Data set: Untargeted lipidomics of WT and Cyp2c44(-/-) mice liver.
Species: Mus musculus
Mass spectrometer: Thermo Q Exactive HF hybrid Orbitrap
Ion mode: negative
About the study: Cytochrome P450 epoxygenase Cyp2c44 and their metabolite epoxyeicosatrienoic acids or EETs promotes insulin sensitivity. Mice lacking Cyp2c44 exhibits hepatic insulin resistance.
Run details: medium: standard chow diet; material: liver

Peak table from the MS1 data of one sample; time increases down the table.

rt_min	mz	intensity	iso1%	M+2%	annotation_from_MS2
5.56	478.2943	2.2e8	26	5
5.56	957.5960	9.5e6	52	18
5.56	437.2470	3.2e6	29	29
5.61	325.2181	4.0e6	24	-
5.61	562.3151	2.2e6	29	6
5.63	524.3363	5.0e6	30	-	C25H51NO8P-
5.63	409.3331	4.7e6	29	-	C25H45O4-
5.65	592.3623	5.3e6	32	-	LPC 20:2, C28H54NO7P [M+HCOO]-
5.67	554.3466	1.3e7	29	-
5.67	413.2473	5.9e6	25	31
5.67	664.3837	2.4e6	36	30	C32H59NO11P-
5.67	423.2762	1.9e6	24	-
5.71	368.2811	3.2e6	-	-	C21H38NO4-
5.71	434.2739	1.7e6	-	-	C25H40NO3S-
5.73	383.3175	1.9e6	25	-	C23H43O4-
5.75	301.2180	2.1e8	23	2
5.75	603.4420	3.2e7	45	11	C40H59O4-
5.75	526.3518	8.0e6	31	6	C25H53NO8P-
5.75	401.1431	4.8e6	28	-
5.75	347.2234	3.4e6	20	-	C21H31O4-
5.75	231.9318	1.8e6	-	-
5.76	271.2281	1.7e7	17	-	C16H31O3-
5.76	449.2912	4.0e6	-	-
5.76	356.2811	2.3e6	23	-
5.76	481.3901	2.0e6	35	-
5.76	453.3592	2.0e6	-	-
5.78	504.3101	1.4e7	27	5	LPE 20:2, C25H48NO7P [M-H]-
5.78	410.2740	1.2e7	25	-
5.78	655.4947	7.9e6	45	13
5.78	439.2618	4.2e6	28	-
5.80	436.2837	2.1e8	23	4
5.80	466.2941	1.0e7	25	-	LPE 17:0, C22H46NO7P [M-H]-
5.80	426.3023	2.8e6	33	-	C27H41NO3 [M-H]-
5.81	599.3202	1.0e8	31	7	LPI 18:0, C27H53O12P [M-H]-
5.81	389.2473	5.5e7	24	31
5.81	554.3462	3.3e7	29	5
5.81	399.2756	1.8e7	25	4
5.85	524.2999	1.0e7	27	5	LPS 18:0, C24H48NO9P [M-H]-
5.85	339.2336	6.6e6	24	-	C23H31O2-
5.87	312.2553	6.5e6	20	-	C18H35NO3 [M-H]-
5.87	552.3680	4.6e6	34	-
5.87	423.3488	2.3e6	27	-	C26H47O4-
5.88	277.2177	4.3e7	20	2
5.88	390.2691	2.1e7	22	-
5.88	474.3017	7.2e6	33	-
5.88	377.1433	4.2e6	26	-
5.88	323.2235	2.5e6	-	-	C19H31O4-
5.88	595.3190	2.0e6	31	-
5.90	493.3904	2.0e6	35	-	C30H53O5-
5.90	444.3124	1.8e6	38	-
5.92	462.2998	4.9e7	26	4	C23H45NO6P-
5.92	467.3744	9.7e6	31	-	C28H51O5-
5.92	697.3571	9.1e6	35	9
5.92	438.2997	7.6e6	24	-
5.92	631.4945	4.8e6	46	-
5.92	382.2970	4.5e6	25	-
5.92	439.3434	2.2e6	30	-
5.92	715.5336	1.9e6	-	-
5.92	525.4165	1.9e6	35	-	C31H57O6-
5.93	466.2941	3.9e7	26	4
5.93	389.2473	2.4e7	22	31
5.93	327.2337	4.9e6	24	-	C22H31O2-
5.93	347.2598	2.7e6	-	-	C22H35O3-
5.93	313.2393	1.7e6	-	-	C18H33O4-
5.95	297.2443	3.6e7	20	2
5.97	333.2211	1.7e6	-	-
5.99	534.3208	1.4e7	30	-
5.99	399.2548	3.5e6	-	-
6.01	338.2712	4.1e6	22	-
6.01	618.3952	3.0e6	40	-
6.01	362.1555	2.4e6	-	-
6.01	464.3153	1.7e6	24	-
6.03	271.2283	2.9e6	17	-	C16H31O3-
6.07	508.3048	4.6e6	29	-
6.07	511.3048	3.6e6	-	-	LPG 18:0, C24H49O9P [M-H]-
6.08	315.2338	5.3e6	24	-
6.08	522.3206	4.9e6	22	-	C25H49NO8P-
6.08	440.3173	4.8e6	32	-	C28H42NO3-
6.08	378.3018	3.0e6	-	-
6.08	643.4735	3.0e6	-	-
6.08	492.3104	2.9e6	33	-
6.08	559.3421	2.5e6	27	-
6.08	472.3647	2.2e6	25	-
6.09	568.3618	3.0e7	30	6
6.09	373.2388	2.8e7	27	3	C23H33O4-
6.09	326.2710	8.2e6	-	-
6.09	325.7665	4.5e6	-	-
6.09	328.7105	4.4e6	-	-
6.09	850.5980	4.4e6	49	-
6.09	427.1583	4.4e6	37	-
6.11	327.2336	1.6e9	24	3
6.11	655.4729	4.0e8	48	12	C44H63O4-
6.11	283.2435	1.9e7	20	-
6.11	395.2205	4.2e6	29	-	C23H32NaO4-
6.11	323.2601	3.8e6	-	-
6.15	426.3021	1.1e7	31	-
6.15	363.2105	7.0e6	23	32
6.15	366.3015	3.1e6	25	-	C22H40NO3-
6.17	297.2442	3.0e7	19	-	C18H33O3-
6.17	303.2336	4.9e6	23	-
6.17	437.3641	3.1e6	31	-
6.17	631.4735	2.9e6	-	-	C42H63O4-
6.17	450.3003	2.2e6	28	-
6.17	449.3642	2.1e6	37	-
6.18	455.3749	1.8e6	28	-	C27H51O5-
6.20	538.3157	5.1e6	29	-
6.20	481.3903	2.1e6	35	-
6.20	227.2020	1.9e6	-	-
6.22	381.3381	1.1e7	27	-
6.22	585.3581	1.1e7	35	-
6.22	352.2865	7.5e6	24	-
6.22	313.2757	1.7e6	19	-
6.26	553.4483	1.7e6	37	-	C33H61O6-
6.28	439.3797	1.2e7	30	-	C27H51O4-
6.28	386.2740	7.6e6	25	-	C21H41NO3S [M-H]-
6.28	507.4420	6.6e6	-	-
6.28	315.2334	2.5e6	-	-
6.28	353.1432	2.3e6	28	-
6.29	568.3618	2.9e8	30	6
6.29	253.2174	4.0e7	17	-
6.29	1091.7265	1.8e7	62	23
6.29	557.4582	5.0e6	42	-
6.29	299.2239	3.3e6	-	-	C17H31O4-
6.31	631.4734	2.8e6	41	-	C42H63O4-
6.33	303.2336	9.6e8	22	3
6.33	607.4730	1.9e8	44	10	C40H63O4-
6.33	349.2389	1.9e7	21	-	C21H33O4-
6.33	392.3177	6.3e6	23	-
6.33	826.5976	4.9e6	48	-
6.33	506.3253	3.3e6	-	-
6.33	465.3951	3.1e6	33	-
6.33	450.2993	2.6e6	43	-	C22H45NO6P-
6.34	633.5100	2.5e7	-	-
6.34	411.3484	1.2e7	28	4
6.34	463.3798	2.2e6	-	-
6.34	469.3902	2.0e6	37	-	C28H53O5-
6.34	339.2101	2.0e6	-	-
6.34	403.1590	1.8e6	-	-
6.36	375.2756	1.9e7	21	-
6.36	351.2547	1.3e7	22	-
6.36	594.3777	8.7e6	32	6	LPC 20:1, C28H56NO7P [M+HCOO]-
6.36	453.3956	8.4e6	31	-	C28H53O4-
6.37	365.2467	2.4e7	22	31
6.37	297.2443	1.0e7	18	-	C18H33O3-
6.37	564.3306	9.8e6	31	6	C27H51NO9P-
6.37	495.4060	4.2e6	29	-	C30H55O5-
6.37	652.3833	2.7e6	30	-
6.37	471.3331	2.3e6	-	-
6.37	666.3988	2.2e6	48	-
6.39	329.2493	2.4e8	25	3	C22H33O2-
6.39	659.5033	3.0e7	48	11
6.39	465.2989	8.6e6	26	7	C23H46O7P-
6.39	375.2547	7.7e6	23	-	C23H35O4-
6.39	508.3408	3.4e6	31	-
6.39	429.1747	2.0e6	-	-
6.40	412.2895	1.2e7	25	-
6.40	451.3799	5.8e6	29	-
6.42	961.6272	2.4e7	54	16	C46H95N2O14P2-
6.42	391.2628	1.7e7	25	35
6.42	1442.9440	2.4e6	83	-
6.43	685.5414	2.7e7	44	12
6.43	609.4884	5.1e6	42	-	C40H65O4-
6.43	477.7055	3.2e6	-	-
6.45	480.3099	8.3e8	26	5
6.45	662.4398	5.5e6	43	-
6.45	836.6027	4.5e6	48	17
6.45	772.4778	3.9e6	51	12
6.45	482.9376	3.0e6	-	-
6.45	776.5145	2.5e6	54	-
6.46	279.2333	4.8e8	20	2
6.46	401.2913	1.6e8	24	4
6.46	506.3251	7.2e7	27	-
6.46	313.2392	6.9e7	19	2	C18H33O4-
6.46	559.4730	6.2e7	42	8
6.46	635.5255	5.7e7	42	10
6.46	325.2391	3.6e7	21	3	C19H33O4-
6.46	578.3463	1.2e7	31	-	C28H53NO9P-
6.46	669.5307	4.0e6	39	-
6.46	255.2330	3.5e6	22	-
6.46	858.4774	2.5e6	43	-
6.46	438.2942	2.0e6	-	-
6.46	278.0769	1.9e6	-	-
6.46	280.3968	1.8e6	-	-
6.48	395.3535	6.8e6	28	-
6.48	375.2756	5.9e6	19	11
6.48	692.4149	4.1e6	37	-
6.48	379.1589	4.1e6	25	-
6.48	624.3884	3.1e6	-	-
6.48	548.2974	2.9e6	24	-
6.50	609.5107	8.6e6	41	9
6.52	559.3424	3.5e6	-	-
6.52	826.4892	1.8e6	56	-
6.52	445.2817	1.7e6	-	-
6.54	397.3694	2.3e6	28	-
6.55	425.3645	9.5e6	30	-	C26H49O4-
6.55	339.2547	7.3e6	24	-
6.55	494.3253	2.8e6	32	-	LPE 19:0, C24H50NO7P [M-H]-
6.57	409.2966	1.8e7	28	-	C24H41O5-
6.57	437.2914	1.5e7	27	-	C25H41O6-
6.57	369.2653	8.7e6	23	-	C21H37O5-
6.57	585.3581	5.4e6	37	-
6.57	354.3021	5.0e6	22	-
6.57	606.3417	2.7e6	-	-
6.57	719.5656	2.4e6	48	16
6.57	463.2899	2.0e6	28	-
6.57	535.4375	1.9e6	32	-
6.59	391.2631	3.1e7	25	32
6.59	582.3779	4.3e6	30	-	LPC 19:0, C27H56NO7P [M+HCOO]-
6.59	323.2601	4.3e6	-	-
6.59	317.2494	3.0e6	24	-
6.59	465.3953	2.1e6	35	-
6.59	383.2813	2.1e6	-	-	C22H39O5-
6.59	592.3624	2.0e6	-	-
6.60	464.3149	4.6e6	28	-	C23H47NO6P-
6.60	417.2778	2.4e6	-	-
6.64	329.2495	8.4e7	24	3	C22H34O2 [M-H]-
6.64	402.3021	1.0e7	27	-	C25H40NO3-
6.64	659.5049	8.9e6	52	-
6.64	365.2258	3.9e6	-	-
6.64	375.2548	2.6e6	23	-	C23H35O4-
6.66	481.2994	1.6e7	32	5
6.66	685.5204	1.4e7	51	-
6.66	381.2655	4.6e6	29	-	C22H37O5-
6.66	455.3023	2.5e6	23	-
6.67	355.2651	1.0e8	26	3	C24H35O2-
6.67	711.5365	1.4e7	52	-	C48H71O4-
6.67	391.2419	5.9e6	29	-
6.67	380.3177	5.3e6	26	-	C23H42NO3-
6.67	401.2703	2.5e6	27	-	C25H37O4-
6.69	299.2601	1.8e7	19	-
6.69	509.4215	9.0e6	34	-	C31H57O5-
6.69	623.3502	5.1e6	33	-
6.69	661.5198	4.5e6	-	-
6.69	554.3828	2.8e6	35	-	C27H57NO8P-
6.71	305.2495	1.1e8	22	3	C20H34O2 [M-H]-
6.71	611.5049	1.8e7	-	-	C40H67O4-
6.71	582.3779	1.5e7	32	6	LPC 19:0, C27H56NO7P [M+HCOO]-
6.71	428.3175	1.5e7	33	-
6.71	494.3259	9.3e6	29	5	LPE 19:0, C24H50NO7P [M-H]-
6.71	351.2551	5.6e6	-	-
6.71	469.3175	4.6e6	28	-
6.71	649.3662	3.7e6	45	-
6.71	405.1749	3.5e6	26	-
6.71	383.2813	2.5e6	-	-	C22H39O5-
6.71	567.4633	2.3e6	33	-	C34H63O6-
6.71	444.3163	2.1e6	-	-
6.71	409.3694	2.0e6	27	-	C26H49O3-
6.71	613.5107	2.0e6	-	-
6.72	464.3151	3.8e7	27	4
6.72	485.3127	1.8e6	29	-
6.74	325.2758	1.0e7	22	-
6.74	481.4270	4.3e6	35	-	C30H57O4-
6.74	267.2333	2.4e6	20	-
6.74	439.3800	1.9e6	31	-	C27H51O4-
6.76	561.3582	1.3e7	32	-	C28H53N2O7S-
6.76	551.3303	6.4e6	32	33
6.80	577.3454	2.1e7	36	39
6.80	587.3738	1.7e7	35	8
6.80	604.3641	6.1e6	32	-
6.80	368.3177	2.3e6	-	-	C22H42NO3-
6.82	494.3262	1.3e7	28	5	LPE 19:0, C24H50NO7P [M-H]-
6.82	466.3311	4.5e6	25	-
6.86	786.4944	6.1e6	45	12	C41H73NO11P-
6.89	613.3895	6.4e6	38	-
6.89	299.2601	5.1e6	19	-	C18H35O3-
6.89	394.3333	3.9e6	28	-	C24H44NO3-
6.89	463.2900	3.1e6	32	-
6.89	523.4377	2.2e6	37	-	C32H59O5-
6.89	479.4113	2.1e6	34	-	C30H55O4-
6.91	331.2652	8.6e7	24	3	C22H35O2-
6.91	663.5365	1.5e7	48	16	C44H71O4-
6.91	305.2496	1.3e7	24	-
6.91	353.2706	1.2e7	24	-	C21H37O4-
6.91	367.2860	6.1e6	25	-
6.91	463.3438	5.7e6	31	-
6.91	377.2709	4.4e6	25	-
6.91	431.1905	2.6e6	29	-
6.91	497.4220	2.2e6	36	-	C30H57O5-
6.95	423.3853	2.4e7	30	-
6.95	481.4268	8.2e6	33	-
6.95	341.3068	2.6e6	24	-	C21H41O3-
6.97	681.4037	6.9e6	42	-
6.97	453.3229	3.0e6	28	-
6.97	339.2546	1.9e6	23	-	C20H35O4-
6.98	255.2332	1.5e8	18	2
6.98	511.4734	3.1e7	36	-	C32H63O4-
6.98	469.3174	1.2e7	28	-	C26H45O7-
6.98	355.1591	4.5e6	24	-
6.98	405.3018	3.5e6	29	-	C25H41O4-
6.98	477.3436	2.5e6	26	13
6.98	575.3737	1.8e6	35	-	C29H55N2O7S-
7.00	357.2806	6.6e7	27	4
7.00	301.2391	1.5e7	19	-	C17H33O4-
7.00	495.4427	3.5e6	33	-	C31H59O4-
7.00	715.5676	3.3e6	55	-	C48H75O4-
7.00	403.2857	2.8e6	29	-	C25H39O4-
7.00	826.4888	2.7e6	53	-
7.01	537.4892	1.0e7	37	-	C34H65O4-
7.01	639.5362	3.0e6	42	-	C42H71O4-
7.01	537.4536	2.1e6	37	-	C33H61O5-
7.03	453.3955	1.2e7	30	6	C28H53O4-
7.03	493.4267	4.5e6	31	-
7.05	596.3933	2.0e7	32	7	LPC 20:0, C28H58NO7P [M+HCOO]-
7.07	281.2489	3.7e8	20	2
7.07	563.5043	8.2e7	41	8	C36H67O4-
7.07	327.2547	5.0e7	22	3	C19H35O4-
7.09	601.4116	1.9e6	-	-
7.10	403.3070	1.5e7	27	-
7.10	639.5579	5.4e6	46	-
7.10	381.1744	3.0e6	25	-
7.10	491.3204	2.5e6	34	-	C29H47O4S-
7.10	858.5513	2.5e6	52	-
7.10	794.4986	2.2e6	41	-
7.12	437.4006	3.5e6	32	-
7.12	429.3232	2.7e6	20	-
7.12	325.2755	2.2e6	-	-
7.14	465.3046	8.6e8	31	3
7.14	823.6160	8.5e6	45	17
7.14	462.8200	3.2e6	-	-
7.14	467.8112	3.1e6	-	-
7.14	747.5616	1.8e6	-	-
7.17	863.4871	4.3e6	54	-
7.17	407.2959	4.1e6	27	-
7.19	307.2651	3.1e7	22	-
7.19	341.2703	2.0e7	23	-	C20H37O4-
7.19	508.3410	1.7e7	27	5	LPE 20:0, C25H52NO7P [M-H]-
7.19	832.5362	4.2e6	49	16
7.19	353.2705	2.9e6	25	-	C21H37O4-
7.19	407.1902	2.2e6	28	-
7.19	355.3225	1.9e6	22	-
7.19	439.4164	1.8e6	36	-
7.21	467.4106	1.0e7	31	-
7.21	383.2963	8.8e6	26	-
7.21	762.5358	8.1e6	51	-
7.21	551.4689	7.6e6	38	10	C34H63O5-
7.21	403.3071	6.5e6	26	-
7.21	665.5726	5.1e6	46	-
7.21	480.3097	3.0e6	26	-
7.21	507.4420	1.8e6	37	-	C32H59O4-
7.22	736.5200	4.0e7	47	14
7.22	393.2787	1.8e7	23	32
7.24	839.4882	4.2e7	54	16	PG 42:11, C48H73O10P [M-H]-
7.30	467.3208	5.9e6	31	-
7.30	479.3208	4.9e6	31	-	C28H47O4S-
7.30	651.3822	4.6e6	37	-
7.30	882.5523	2.2e6	54	-
7.30	677.3978	2.1e6	38	11
7.30	472.3474	1.9e6	-	-
7.32	815.4889	1.5e7	52	15
7.32	923.5074	1.3e7	50	16	C45H81O15P2-
7.32	922.6045	2.6e6	55	16
7.32	866.5566	2.2e6	52	-	C47H81NO11P-
7.34	834.5522	6.3e6	48	14	C43H81NO12P-
7.34	523.4741	1.7e6	38	-
7.36	948.6195	2.0e6	52	16
7.38	620.4566	5.8e6	37	7
7.38	576.4305	4.7e6	35	7
7.38	369.1745	1.7e6	23	-
7.40	865.5038	2.8e8	55	17
7.40	589.3894	4.1e6	30	8	C30H57N2O7S-
7.40	615.4049	3.3e6	36	-
7.40	216.3766	2.0e6	17	-
7.41	492.3464	2.0e6	22	7	C25H51NO6P-
7.43	860.5681	9.7e6	47	16
7.43	602.4459	1.7e6	35	-
7.47	818.5566	3.2e6	46	12
7.49	523.4738	3.4e6	33	6	C33H63O4-
7.49	494.3623	2.5e6	29	-	C25H53NO6P-
7.51	841.5040	2.7e7	53	16	PG 42:10, C48H75O10P [M-H]-
7.51	465.4317	1.0e7	32	-
7.51	791.4883	6.5e6	48	-	PG 38:7, C44H73O10P [M-H]-
7.51	917.5409	2.0e6	52	-	C47H83O15P [M-H]-
7.53	867.5191	2.7e7	54	16
7.57	495.4426	5.3e6	33	6	C31H59O4-
7.57	588.4309	3.5e6	36	-
7.59	817.5042	1.1e8	51	-	PG 40:8, C46H75O10P [M-H]-
7.59	699.4330	6.7e6	42	11
7.59	546.4205	3.3e6	32	-
7.59	828.4824	2.7e6	53	-	PS 40:9, C46H72NO10P [M-H]-
7.61	874.5824	3.7e6	54	17
7.61	878.4988	1.8e6	-	-
7.63	624.4249	4.2e6	35	-
7.65	590.4462	8.0e7	36	8
7.65	764.5515	2.0e7	50	15
7.65	634.4722	7.9e6	37	9
7.65	865.5029	5.1e6	53	-
7.65	479.3568	3.1e6	31	-
7.65	879.5034	2.6e6	-	-
7.65	651.4479	2.5e6	33	10
7.66	867.5190	5.5e7	55	22	PG 44:11, C50H77O10P [M-H]-
7.66	479.4473	3.6e6	35	-
7.66	901.5456	2.9e6	53	19
7.68	309.2807	7.4e7	21	3
7.68	843.5192	3.7e7	50	16	PG 42:9, C48H77O10P [M-H]-
7.68	283.2646	3.0e7	19	2
7.68	619.5669	1.1e7	46	11	C40H75O4-
7.68	355.2861	1.1e7	24	-	C21H39O4-
7.68	593.5516	9.0e6	45	9	C38H73O4-
7.68	329.2704	5.0e6	22	-
7.68	567.5358	4.0e6	44	-	C36H71O4-
